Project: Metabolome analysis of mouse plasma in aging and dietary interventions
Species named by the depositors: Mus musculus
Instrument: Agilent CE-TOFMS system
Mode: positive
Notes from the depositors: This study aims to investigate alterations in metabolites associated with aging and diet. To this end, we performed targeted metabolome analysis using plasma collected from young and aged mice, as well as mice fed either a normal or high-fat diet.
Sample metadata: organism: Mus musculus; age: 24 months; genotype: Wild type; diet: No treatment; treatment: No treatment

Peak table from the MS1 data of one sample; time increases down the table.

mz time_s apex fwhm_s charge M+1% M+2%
241.035 1100 9.8e3 7 1 10 -
65.921 1100 9.6e3 7 - - -
288.262 1100 6.0e3 5 - - -
297.239 1100 2.6e3 21 - - -
66.253 1101 7.5e3 7 - - -
66.474 1103 5.2e3 6 - - -
117.010 1103 2.9e3 5 - - -
182.038 1103 2.7e3 7 - - -
66.554 1104 4.8e3 5 - - -
67.162 1105 3.9e3 7 - - -
65.659 1105 1.7e4 10 - - -
66.230 1107 8.1e3 13 - - -
288.263 1109 6.2e3 13 - - -
182.033 1109 2.8e3 27 - - -
425.213 1109 6.7e3 16 - - -
66.181 1110 1.2e4 5 - - -
51.106 1111 2.6e3 34 - - -
66.160 1112 1.3e4 7 - - -
83.149 1113 3.0e3 38 - - -
68.072 1113 2.6e3 4 - - -
151.090 1115 4.2e3 82 - - -
65.818 1117 1.1e4 3 - - -
66.277 1117 7.3e3 8 - - -
376.235 1118 4.7e3 8 - - -
117.010 1118 3.1e3 13 - - -
135.002 1119 5.2e3 28 - - -
68.022 1119 4.0e3 21 - - -
66.230 1120 8.1e3 3 - - -
425.220 1123 6.1e3 7 - - -
66.024 1124 8.5e3 7 - - -
68.017 1124 3.6e3 9 - - -
66.182 1125 1.2e4 12 - - -
425.213 1125 6.0e3 9 - - -
66.851 1125 3.6e3 5 - - -
107.073 1127 3.4e3 9 - - -
116.986 1128 4.8e3 27 - - -
67.025 1128 3.0e3 5 - - -
117.010 1128 2.7e3 19 - - -
167.019 1129 2.1e4 51 - - -
97.211 1129 2.5e3 9 - - -
66.615 1129 4.5e3 3 - - -
65.800 1130 1.2e4 5 - - -
66.230 1130 8.1e3 6 - - -
67.280 1130 2.6e3 5 - - -
66.474 1131 5.2e3 7 - - -
274.163 1131 5.1e3 8 - - -
66.587 1131 4.3e3 4 - - -
257.148 1131 6.6e3 6 - - -
140.071 1131 5.4e3 7 - - -
66.160 1133 1.3e4 14 - - -
182.038 1136 2.5e3 6 - - -
66.672 1137 4.0e3 7 - - -
116.996 1139 4.4e3 7 - - -
182.033 1139 2.8e3 6 - - -
66.540 1140 4.8e3 6 - - -
66.634 1140 4.2e3 10 - - -
67.356 1140 2.5e3 6 - - -
297.245 1141 2.7e3 21 - - -
66.512 1142 5.0e3 7 - - -
175.108 1142 3.7e3 7 - - -
66.019 1143 8.4e3 6 - - -
67.162 1143 3.3e3 3 - - -
66.160 1144 1.2e4 8 - - -
162.990 1145 4.1e3 22 - - -
66.028 1145 8.5e3 7 - - -
135.002 1145 5.6e3 17 - - -
66.502 1147 5.5e3 5 - - -
134.997 1147 5.3e3 4 - - -
74.136 1147 2.7e3 11 - - -
425.220 1147 6.7e3 23 - - -
66.738 1147 3.8e3 7 - - -
457.352 1148 3.0e3 5 - - -
107.072 1149 3.7e3 22 - - -
66.531 1149 4.9e3 9 - - -
167.019 1151 1.9e4 5 - - -
68.021 1151 4.3e3 17 - - -
164.991 1151 2.5e3 5 - - -
66.230 1153 7.6e3 10 - - -
87.080 1154 2.7e3 39 - - -
51.106 1155 2.7e3 33 - - -
66.024 1155 8.5e3 7 - - -
116.996 1155 5.6e3 3 - - -
66.160 1156 1.2e4 3 - - -
149.007 1157 2.0e4 5 - - -
65.939 1157 9.1e3 9 - - -
116.986 1158 4.6e3 3 - - -
457.353 1158 2.9e3 19 - - -
134.045 1160 6.1e3 8 - - -
67.166 1160 3.3e3 5 - - -
66.700 1161 4.1e3 9 - - -
67.223 1161 3.0e3 5 - - -
67.332 1161 2.5e3 7 - - -
144.104 1161 1.0e4 8 - - -
66.931 1162 3.2e3 5 - - -
134.997 1163 7.2e3 10 - - -
66.733 1163 4.0e3 4 - - -
162.995 1164 3.5e3 15 - - -
66.841 1164 3.4e3 8 - - -
66.024 1165 8.3e3 6 - - -
66.314 1165 6.8e3 5 - - -
